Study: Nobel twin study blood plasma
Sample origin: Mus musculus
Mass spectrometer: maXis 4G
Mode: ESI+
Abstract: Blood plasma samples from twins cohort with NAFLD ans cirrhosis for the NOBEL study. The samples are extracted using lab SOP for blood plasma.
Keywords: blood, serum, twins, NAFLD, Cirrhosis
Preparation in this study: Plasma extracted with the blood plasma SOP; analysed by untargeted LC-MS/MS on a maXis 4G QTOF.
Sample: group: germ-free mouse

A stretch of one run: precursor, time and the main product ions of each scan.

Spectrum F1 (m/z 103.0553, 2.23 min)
77.0376, 6; 85.0290, 2; 103.0554, 100

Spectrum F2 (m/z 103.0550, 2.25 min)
77.0399, 10; 85.0291, 11; 85.0630, 3; 103.0554, 100

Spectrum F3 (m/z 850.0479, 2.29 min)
131.0946, 4; 147.1136, 14; 161.1281, 4; 169.0919, 3; 179.0421, 4;
231.0413, 5; 245.9388, 9; 281.9428, 4; 288.0619, 4; 302.9358, 3;
344.8798, 3; 346.9603, 4; 371.1157, 4; 445.0533, 4; 452.2303, 3;
453.9708, 4; 478.9095, 3; 563.9555, 5; 571.0533, 5; 606.0565, 5;
657.1246, 3; 675.9766, 9; 696.0226, 4; 792.4292, 6; 807.9987, 100;
808.9384, 4; 808.9888, 12; 850.0392, 11

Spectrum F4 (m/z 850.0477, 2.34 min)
130.0889, 7; 147.1156, 12; 161.9767, 4; 175.1193, 7; 175.9899, 4;
196.1022, 3; 228.9056, 3; 242.1032, 4; 246.9228, 6; 319.9326, 5;
320.9839, 3; 324.9273, 6; 328.9702, 3; 359.9433, 3; 402.8684, 4;
410.9820, 3; 416.9702, 3; 431.9508, 5; 541.6295, 3; 544.9615, 3;
563.9863, 11; 574.8684, 3; 588.0742, 5; 655.9783, 4; 675.9847, 7;
807.9976, 100; 809.0005, 18; 850.0506, 12

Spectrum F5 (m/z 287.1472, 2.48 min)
82.0695, 23; 85.1037, 10; 100.0581, 9; 107.0719, 10; 111.1191, 10;
115.0411, 9; 119.9716, 11; 128.0723, 66; 137.0737, 11; 140.1193, 20;
147.0577, 11; 158.0711, 16; 164.0831, 11; 164.9994, 15; 166.0902, 11;
169.0957, 9; 207.0883, 13; 210.0817, 10; 214.9410, 9; 224.1163, 49;
227.1142, 60; 237.2216, 12; 253.0928, 20; 258.0119, 13; 263.9848, 11;
270.1238, 64; 285.2736, 12; 287.1483, 100

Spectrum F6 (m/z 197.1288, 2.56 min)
95.0871, 6; 98.9855, 17; 119.0746, 10; 119.0874, 9; 122.0416, 14;
133.0675, 9; 134.0969, 55; 151.9622, 9; 152.0433, 13; 152.1087, 5;
152.9618, 9; 154.9335, 9; 161.0003, 5; 161.1299, 12; 179.1467, 11;
179.9369, 8; 195.0861, 8; 197.1263, 100

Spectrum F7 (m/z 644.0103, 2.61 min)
130.0862, 12; 205.1543, 8; 241.0002, 8; 258.1158, 8; 299.0132, 8;
301.0752, 8; 371.0903, 8; 383.1890, 13; 414.0631, 5; 431.8681, 3;
448.2086, 7; 535.9067, 7; 584.9075, 8; 644.0085, 100

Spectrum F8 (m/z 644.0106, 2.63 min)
130.0948, 14; 147.1144, 28; 169.9859, 10; 189.1603, 10; 201.0314, 10;
204.0943, 7; 211.1415, 6; 216.0592, 7; 283.0499, 8; 287.1626, 9;
314.0786, 7; 317.1044, 11; 331.0777, 8; 347.1324, 10; 349.9987, 5;
350.1407, 8; 378.8474, 6; 394.7846, 6; 414.7812, 8; 438.0679, 7;
457.0302, 10; 518.7372, 9; 543.9304, 5; 545.1046, 7; 549.0621, 12;
565.0062, 11; 644.0116, 100

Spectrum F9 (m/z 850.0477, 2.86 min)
153.9888, 4; 188.0668, 5; 227.9249, 10; 234.9554, 4; 245.9367, 5;
248.9190, 6; 249.9000, 5; 254.9744, 4; 260.8929, 5; 287.9683, 4;
299.9215, 12; 357.9521, 5; 390.0730, 8; 397.9505, 4; 411.9293, 5;
414.9298, 5; 431.9451, 4; 454.1160, 5; 541.9263, 4; 655.9328, 4;
655.9989, 5; 675.9991, 7; 690.0250, 6; 695.9961, 5; 807.9991, 100;
808.2654, 5; 808.9891, 15; 809.9905, 6

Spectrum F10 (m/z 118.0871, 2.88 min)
82.0352, 2; 91.0540, 4; 92.0599, 2; 118.0868, 100

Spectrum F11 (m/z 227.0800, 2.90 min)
89.9425, 16; 110.0990, 9; 111.9711, 15; 113.0225, 25; 113.9641, 17;
128.0372, 14; 135.0884, 14; 138.0911, 11; 143.9595, 14; 145.9335, 18;
147.1183, 11; 163.9405, 26; 164.0716, 9; 166.0755, 5; 180.0853, 16;
181.9551, 12; 183.1156, 24; 184.0967, 6; 186.9535, 44; 203.9757, 14;
203.9963, 12; 204.9668, 35; 210.0594, 10; 210.0807, 13; 211.0705, 12;
225.1274, 11; 227.0793, 100

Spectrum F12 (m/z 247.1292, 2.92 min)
86.0983, 35; 88.0410, 10; 99.0457, 7; 109.0630, 5; 116.0698, 5;
132.1035, 43; 133.1039, 8; 136.0634, 15; 137.0603, 7; 139.0529, 7;
145.0513, 4; 153.0516, 8; 180.9749, 4; 183.1100, 14; 184.1115, 6;
185.1044, 10; 186.0742, 16; 186.1005, 8; 201.1235, 100; 201.1902, 2;
202.1282, 15; 204.9802, 5; 212.0934, 16; 228.1126, 6; 229.1264, 5;
231.2079, 4; 247.1283, 51

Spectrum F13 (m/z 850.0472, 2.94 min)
104.1075, 4; 142.0690, 4; 171.9987, 4; 173.9828, 4; 202.9446, 4;
205.0957, 5; 211.0576, 4; 228.0776, 4; 245.1054, 4; 245.9339, 6;
266.9249, 3; 307.0920, 4; 313.9940, 4; 359.9485, 4; 413.1104, 4;
429.9414, 4; 431.9546, 5; 543.9698, 4; 601.0054, 4; 627.9752, 4;
654.8572, 4; 655.9744, 5; 676.0013, 8; 727.0055, 4; 808.0001, 100;
809.0068, 24; 810.0176, 4; 850.0462, 17

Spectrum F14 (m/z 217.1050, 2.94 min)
88.0398, 25; 95.0139, 19; 136.0418, 11; 144.1030, 9; 145.0089, 9;
157.0380, 11; 161.9107, 10; 197.9527, 10; 198.0785, 11; 198.1465, 14;
200.0928, 30; 204.9354, 10; 217.1049, 100

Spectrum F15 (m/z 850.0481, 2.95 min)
149.9437, 6; 164.0385, 9; 167.9394, 8; 174.9723, 6; 184.0632, 7;
188.0690, 11; 236.9638, 6; 245.9353, 18; 246.9235, 8; 272.1383, 5;
319.9343, 15; 331.0769, 5; 345.0914, 7; 355.9146, 6; 396.9685, 5;
449.0941, 6; 543.0536, 6; 561.9670, 6; 623.9238, 5; 627.9559, 8;
672.8165, 8; 675.9683, 6; 789.9718, 8; 807.9998, 100; 809.0056, 28;
813.0855, 5; 848.2336, 7; 850.0509, 7

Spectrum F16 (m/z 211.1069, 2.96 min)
88.9111, 9; 107.0498, 6; 112.0780, 8; 120.0823, 11; 137.0599, 7;
137.0821, 8; 149.0625, 13; 164.0736, 5; 164.9514, 8; 165.1062, 15;
170.0748, 6; 171.0157, 6; 175.0533, 6; 178.0601, 8; 188.9909, 5;
211.1083, 100

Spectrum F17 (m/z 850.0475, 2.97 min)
103.9867, 5; 210.9181, 6; 211.9946, 6; 227.9269, 6; 228.9132, 6;
237.9420, 5; 246.9175, 6; 248.9162, 9; 255.9676, 5; 256.1169, 5;
265.9451, 5; 274.9751, 5; 299.9216, 6; 301.9782, 5; 319.9313, 6;
335.9496, 5; 449.9666, 7; 460.0634, 5; 466.0192, 6; 543.9375, 5;
598.9017, 5; 655.9546, 7; 675.9742, 9; 808.0008, 100; 808.3615, 7;
808.9986, 27; 809.9966, 10; 850.0490, 11

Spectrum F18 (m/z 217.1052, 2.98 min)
85.0290, 5; 86.0975, 8; 111.0413, 3; 120.9694, 6; 132.1035, 3;
142.0888, 5; 154.0862, 5; 155.9737, 7; 159.0158, 4; 170.0761, 4;
186.0717, 6; 198.1529, 6; 199.1654, 4; 200.0866, 10; 201.1037, 8;
217.1048, 100

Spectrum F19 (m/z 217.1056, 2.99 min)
112.0829, 4; 116.0711, 5; 122.0767, 2; 140.0704, 5; 143.0329, 5;
146.0556, 6; 147.1203, 5; 159.1138, 2; 172.0994, 5; 184.0732, 5;
200.0495, 4; 201.0883, 5; 217.1059, 100

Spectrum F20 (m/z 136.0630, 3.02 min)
79.0564, 5; 91.0559, 4; 113.0847, 3; 118.9439, 4; 119.0383, 11;
123.8577, 2; 136.0618, 100

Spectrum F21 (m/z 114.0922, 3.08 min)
86.0959, 3; 87.0468, 3; 90.9513, 5; 90.9995, 7; 95.0514, 2;
114.0922, 100

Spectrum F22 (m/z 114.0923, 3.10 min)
85.0664, 13; 87.0018, 15; 90.9473, 19; 97.0670, 11; 110.9509, 13;
114.0934, 100

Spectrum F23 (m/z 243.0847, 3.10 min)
97.0655, 12; 102.0553, 24; 108.0557, 10; 109.0248, 13; 112.0781, 10;
119.0516, 12; 121.0650, 19; 127.0346, 14; 135.0794, 18; 138.0513, 12;
139.0701, 14; 143.0270, 9; 153.0308, 8; 161.1293, 8; 163.0771, 15;
172.1002, 14; 182.0702, 14; 182.9142, 14; 186.0838, 17; 200.0970, 15;
200.1226, 13; 215.0798, 15; 216.0682, 11; 219.0627, 11; 220.0967, 14;
224.0594, 11; 226.1160, 14; 243.0831, 100

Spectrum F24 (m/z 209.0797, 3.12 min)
84.0826, 8; 134.9084, 8; 136.0746, 11; 142.9654, 9; 143.9494, 12;
146.0611, 30; 148.1162, 9; 149.0598, 7; 151.0331, 12; 162.1168, 15;
163.1281, 8; 165.0738, 8; 166.0397, 4; 169.0709, 13; 172.9871, 16;
181.9149, 7; 188.0681, 17; 192.1073, 11; 209.0785, 100

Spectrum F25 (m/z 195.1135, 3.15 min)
91.0547, 14; 107.0484, 6; 124.0753, 4; 127.0720, 5; 134.0991, 8;
135.1017, 6; 135.1201, 5; 150.1036, 5; 153.9379, 6; 163.0858, 5;
168.9285, 6; 170.9640, 6; 173.1633, 6; 178.0481, 4; 182.9182, 5;
195.1105, 100

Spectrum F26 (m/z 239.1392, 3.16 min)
93.0753, 10; 110.0595, 12; 115.0769, 13; 116.0700, 10; 125.0685, 12;
127.0274, 12; 130.0535, 8; 132.0798, 9; 134.0893, 15; 135.0768, 10;
149.0565, 9; 150.0675, 9; 161.0981, 12; 163.0898, 15; 172.0056, 9;
175.0541, 8; 177.0707, 12; 179.1261, 8; 192.1042, 11; 193.1276, 15;
193.9370, 9; 197.0786, 11; 210.0982, 10; 212.1214, 9; 222.0523, 9;
222.0828, 14; 228.9386, 11; 239.1378, 100

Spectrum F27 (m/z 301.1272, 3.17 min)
95.0872, 6; 98.0581, 7; 101.0719, 7; 107.0500, 12; 116.0703, 6;
122.0652, 9; 130.0501, 11; 137.0683, 6; 142.0508, 8; 143.0365, 5;
145.1392, 7; 148.0082, 6; 149.0146, 6; 168.0665, 6; 185.9884, 8;
189.0555, 6; 198.0316, 8; 212.0905, 8; 213.1239, 8; 228.0836, 6;
231.0100, 9; 238.1451, 6; 244.0399, 7; 259.1105, 6; 269.0896, 6;
272.9800, 6; 299.1547, 8; 301.1266, 100

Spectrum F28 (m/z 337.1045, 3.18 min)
84.0813, 14; 85.0319, 17; 107.1162, 17; 135.0656, 12; 136.0654, 13;
147.0551, 8; 152.0565, 12; 153.0510, 11; 161.9760, 7; 173.0990, 18;
175.0799, 12; 177.9982, 10; 179.0756, 9; 187.0872, 17; 204.0689, 9;
218.0881, 11; 221.0735, 9; 237.0662, 11; 244.9496, 10; 248.0565, 11;
276.8763, 10; 293.0580, 11; 294.0313, 13; 304.1184, 8; 318.1122, 11;
322.1253, 9; 335.1341, 13; 337.1042, 100

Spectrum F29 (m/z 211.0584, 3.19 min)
93.0702, 8; 109.0582, 11; 125.1099, 8; 147.0919, 8; 148.0399, 12;
150.0771, 9; 152.9048, 11; 160.0226, 6; 164.0732, 4; 165.0998, 11;
174.0954, 10; 180.9180, 7; 181.0495, 5; 181.0829, 6; 187.0957, 12;
193.0932, 9; 194.0515, 9; 194.0769, 10; 194.1184, 12; 195.0866, 10;
200.7710, 9; 211.0578, 100

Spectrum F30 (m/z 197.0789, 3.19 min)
121.0286, 9; 123.0421, 23; 126.9467, 9; 134.0633, 13; 135.1172, 8;
137.0977, 22; 161.0981, 8; 168.0321, 11; 179.0981, 4; 182.9872, 10;
197.0773, 100

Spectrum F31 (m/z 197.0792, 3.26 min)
98.9751, 12; 110.0676, 7; 121.0757, 11; 123.0424, 26; 124.0750, 11;
133.0666, 18; 135.0767, 13; 139.0644, 24; 151.9669, 12; 152.0721, 14;
154.0928, 11; 157.0668, 6; 163.9533, 16; 164.1540, 9; 165.0146, 11;
165.0564, 14; 166.9471, 10; 178.0486, 14; 186.1054, 9; 188.9278, 13;
197.0769, 100

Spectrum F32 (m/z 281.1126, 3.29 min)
111.0439, 7; 120.0824, 100; 121.0852, 22; 122.0955, 7; 126.0278, 13;
151.0740, 7; 163.0462, 9; 163.0779, 8; 166.0519, 10; 166.0862, 57;
185.0625, 8; 186.1010, 12; 193.9319, 8; 206.0905, 7; 207.0599, 8;
208.1063, 10; 209.0909, 8; 211.9393, 11; 220.0979, 15; 221.1048, 14;
229.0862, 7; 235.1053, 34; 237.1680, 8; 238.1205, 19; 262.1472, 10;
265.1116, 13; 266.1356, 9; 281.1108, 51

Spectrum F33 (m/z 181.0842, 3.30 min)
77.0400, 5; 105.0344, 100; 106.0374, 6; 109.1066, 2; 113.9657, 3;
123.0419, 14; 124.0464, 2; 159.9698, 3; 163.1136, 2; 165.0785, 2;
181.0831, 40

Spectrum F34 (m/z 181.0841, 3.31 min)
84.9382, 4; 97.9688, 2; 105.0352, 100; 106.0405, 4; 121.0305, 3;
123.0421, 22; 130.9663, 2; 132.9502, 3; 135.0505, 4; 135.0827, 4;
136.0927, 3; 138.0524, 2; 139.9623, 2; 147.0812, 2; 159.9770, 3;
164.0372, 3; 181.0840, 65

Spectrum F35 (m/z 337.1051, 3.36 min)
107.0741, 12; 109.0784, 14; 126.0532, 11; 142.9510, 12; 148.0873, 14;
149.0699, 14; 153.0520, 12; 163.0781, 13; 166.0950, 11; 169.0339, 14;
169.0814, 15; 177.1039, 22; 191.0372, 11; 192.0688, 11; 194.1020, 16;
204.0329, 11; 218.0625, 13; 223.1080, 11; 239.1038, 12; 245.9200, 14;
267.0775, 14; 270.9488, 16; 290.0898, 11; 291.1086, 12; 321.1125, 14;
322.1393, 16; 335.1166, 19; 337.1046, 100

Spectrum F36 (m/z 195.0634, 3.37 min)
97.0674, 7; 107.9603, 5; 113.0550, 5; 115.0537, 4; 119.0518, 6;
121.0646, 2; 133.0853, 5; 138.0676, 5; 139.1221, 7; 145.0297, 7;
152.9567, 8; 170.9599, 3; 171.9527, 17; 177.0924, 15; 195.0636, 100

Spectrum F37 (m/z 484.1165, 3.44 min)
120.0578, 20; 124.9965, 27; 130.0487, 24; 140.0186, 23; 177.0316, 56;
179.9566, 20; 184.0748, 51; 185.0392, 19; 210.1097, 19; 219.0697, 20;
231.0439, 43; 232.0365, 22; 235.0260, 23; 238.1039, 39; 257.1086, 19;
269.1349, 19; 272.1364, 21; 286.1243, 32; 307.0851, 100; 310.1265, 25;
334.0507, 26; 335.0501, 19; 352.0595, 23; 355.0657, 51; 450.1254, 20;
454.1310, 20; 481.1216, 21; 484.1193, 79

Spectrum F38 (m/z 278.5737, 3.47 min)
83.0893, 20; 84.0454, 100; 115.0367, 14; 116.9668, 16; 125.0623, 17;
130.0522, 46; 133.0636, 18; 149.0255, 26; 156.0871, 16; 162.0257, 18;
169.8808, 18; 177.0356, 25; 189.0154, 21; 193.0447, 15; 195.0190, 21;
196.0478, 16; 199.0705, 19; 206.0962, 24; 213.9276, 18; 231.0472, 33;
243.1200, 15; 247.0344, 16; 247.0553, 34; 249.0531, 24; 257.0806, 29;
259.0234, 15; 261.0457, 23; 268.7432, 15

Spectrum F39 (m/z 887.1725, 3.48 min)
130.0504, 7; 137.0439, 4; 145.0603, 10; 177.0341, 30; 178.0391, 5;
179.0493, 13; 185.0378, 26; 199.0706, 15; 202.0415, 5; 210.0079, 5;
217.0126, 5; 231.0448, 42; 235.0203, 15; 236.0241, 5; 257.0785, 5;
265.0302, 5; 288.0659, 7; 291.0141, 5; 355.0761, 27; 356.0763, 5;
357.0857, 7; 409.0819, 6; 421.0806, 5; 484.1227, 18; 595.1464, 5;
613.1606, 100; 614.1589, 21; 615.1573, 14

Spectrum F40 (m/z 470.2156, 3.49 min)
81.0329, 5; 86.0974, 8; 104.1085, 34; 117.0734, 5; 156.0748, 4;
172.1085, 3; 183.0832, 3; 184.0724, 48; 185.0780, 5; 193.0475, 4;
193.1314, 5; 246.0798, 3; 253.0813, 3; 275.1046, 3; 293.1024, 3;
297.1026, 3; 318.2149, 5; 363.2146, 5; 402.1689, 4; 420.1188, 3;
420.1792, 100; 421.1737, 16; 422.1937, 8; 425.2413, 4; 452.2050, 4;
467.2527, 22; 468.2507, 8; 470.2165, 20

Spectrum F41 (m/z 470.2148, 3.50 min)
86.0971, 4; 87.0634, 2; 104.1088, 14; 123.0260, 2; 125.0002, 14;
130.0497, 3; 144.9657, 3; 163.0913, 3; 184.0740, 55; 217.1188, 2;
237.1175, 3; 241.0633, 2; 271.1534, 2; 355.0782, 4; 362.2063, 3;
367.2797, 2; 402.1692, 5; 420.1782, 100; 421.1841, 17; 422.1776, 3;
422.2088, 3; 452.2017, 3; 453.0964, 2; 467.1929, 4; 467.2592, 8;
468.2005, 3; 468.2555, 5; 470.2162, 14

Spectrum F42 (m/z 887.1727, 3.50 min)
130.0737, 11; 131.9935, 14; 165.0608, 7; 168.9735, 8; 177.0306, 14;
179.0465, 8; 182.0662, 7; 185.0388, 19; 231.0449, 67; 235.0193, 7;
261.1152, 8; 313.1576, 7; 355.0798, 46; 357.0617, 19; 363.0975, 7;
400.6801, 8; 409.0798, 21; 421.0659, 11; 439.2174, 7; 484.1252, 21;
492.2054, 10; 572.1101, 8; 590.1721, 9; 613.1573, 100; 614.1732, 29;
615.1665, 10; 616.1637, 8; 713.9838, 7

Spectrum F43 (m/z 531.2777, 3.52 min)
128.0234, 14; 129.1022, 27; 130.0531, 19; 147.0768, 21; 172.1217, 15;
184.0771, 18; 188.0658, 15; 196.0687, 18; 201.1272, 100; 205.1234, 19;
207.0658, 18; 220.0845, 17; 229.1181, 20; 286.1399, 63; 287.1426, 16;
303.1735, 36; 349.1195, 18; 353.1500, 19; 357.2188, 29; 360.0981, 15;
385.2127, 46; 387.9141, 18; 405.0733, 14; 428.2546, 19; 449.1664, 18;
456.2459, 57; 457.2396, 17; 531.2720, 40

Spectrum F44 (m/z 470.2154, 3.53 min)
86.0958, 5; 104.1075, 16; 105.0961, 3; 125.0003, 5; 140.0705, 4;
146.0930, 3; 162.0211, 3; 163.0201, 3; 184.0737, 64; 185.0825, 8;
217.9906, 3; 237.1088, 4; 239.0314, 3; 277.1027, 3; 308.0963, 3;
330.0656, 3; 343.0945, 3; 391.2063, 3; 402.1686, 6; 420.1786, 100;
421.1790, 24; 422.1819, 6; 451.1926, 4; 452.2059, 6; 453.1993, 3;
467.2586, 7; 468.2315, 3; 470.2162, 13

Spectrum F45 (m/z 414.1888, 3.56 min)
84.0463, 3; 98.9846, 5; 104.1084, 36; 118.0641, 4; 124.9989, 7;
125.0260, 4; 130.0476, 3; 149.0789, 3; 184.0737, 66; 185.0761, 7;
186.1075, 5; 209.0756, 3; 211.0941, 5; 227.0913, 53; 231.1286, 3;
237.0993, 4; 257.0366, 3; 285.1255, 3; 307.0849, 3; 316.1533, 3;
325.9614, 4; 337.1188, 5; 380.1313, 4; 396.1765, 6; 412.1693, 4;
412.2141, 6; 412.2467, 4; 414.1881, 100

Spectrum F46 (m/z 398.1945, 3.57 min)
86.0627, 3; 104.1072, 39; 107.0877, 3; 125.0024, 8; 130.0496, 8;
140.0722, 2; 141.0915, 3; 184.0750, 74; 184.1114, 2; 185.0799, 4;
188.1082, 3; 192.0370, 2; 197.0796, 12; 215.1273, 5; 227.0886, 27;
228.0891, 3; 231.0467, 3; 232.0531, 3; 239.1077, 4; 244.1138, 3;
253.0927, 3; 297.0945, 3; 307.0822, 3; 380.1328, 2; 380.1797, 15;
392.0442, 3; 396.2169, 3; 398.1940, 100

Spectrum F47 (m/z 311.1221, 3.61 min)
84.0456, 12; 117.0717, 23; 119.0848, 11; 127.0417, 20; 134.0840, 12;
150.0915, 11; 153.0513, 11; 153.1294, 13; 156.9588, 13; 160.0564, 11;
164.0161, 13; 169.0884, 14; 184.0768, 11; 186.1158, 12; 194.1276, 12;
198.0798, 12; 211.1179, 14; 213.1245, 18; 225.1288, 15; 235.1138, 11;
259.1081, 11; 265.8694, 15; 267.1762, 11; 294.1246, 12; 309.0952, 21;
309.1580, 19; 309.2058, 12; 311.1215, 100

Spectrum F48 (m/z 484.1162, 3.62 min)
130.0505, 13; 131.0451, 13; 151.0763, 5; 177.0338, 42; 179.0275, 4;
179.0482, 13; 185.0357, 4; 199.0776, 4; 231.0462, 21; 232.0447, 9;
235.0206, 15; 256.0869, 6; 257.0791, 6; 267.1812, 4; 303.1151, 6;
307.0832, 4; 353.1454, 5; 355.0721, 100; 356.0747, 20; 357.0743, 7;
360.1595, 4; 409.0950, 10; 450.2167, 4; 465.2157, 5; 481.1779, 5;
482.1685, 4; 482.2063, 8; 484.1178, 76

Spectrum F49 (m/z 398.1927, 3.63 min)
104.1060, 25; 114.9498, 12; 124.9983, 9; 133.0591, 9; 156.0866, 14;
163.0657, 10; 167.1199, 10; 183.0128, 10; 184.0726, 100; 188.0664, 12;
191.0786, 9; 203.1181, 10; 210.0822, 10; 211.0770, 10; 227.0919, 21;
235.0231, 15; 247.0928, 9; 258.1074, 12; 265.0652, 9; 265.2067, 14;
294.0858, 10; 295.1131, 9; 299.0688, 9; 350.2003, 9; 358.1292, 11;
381.1735, 9; 396.1754, 9; 398.1968, 67

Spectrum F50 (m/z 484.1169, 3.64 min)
86.0980, 5; 130.0500, 17; 145.0620, 6; 147.0794, 6; 162.0213, 9;
177.0336, 45; 179.0465, 13; 184.0702, 8; 185.0404, 10; 188.0448, 5;
199.0738, 8; 211.0232, 7; 231.0436, 47; 232.0506, 11; 233.0547, 8;
235.0228, 26; 236.0273, 6; 259.0829, 6; 288.0657, 5; 308.1150, 6;
355.0739, 100; 356.0722, 23; 357.0695, 15; 409.0826, 17; 410.0844, 5;
438.2016, 5; 481.1942, 5; 484.1199, 59

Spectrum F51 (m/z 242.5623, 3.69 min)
76.0410, 75; 83.0516, 59; 84.0502, 100; 116.0164, 36; 123.0908, 29;
127.0382, 41; 130.0484, 71; 132.1043, 61; 137.0937, 29; 142.0347, 29;
144.0196, 40; 151.0787, 31; 162.0197, 35; 165.0529, 38; 168.0581, 31;
170.0572, 36; 177.0319, 50; 179.0476, 29; 181.9371, 35; 186.1123, 34;
193.0493, 42; 197.1252, 60; 199.1128, 29; 200.9704, 29; 203.9552, 29;
211.0140, 31; 225.0925, 67; 230.0999, 30
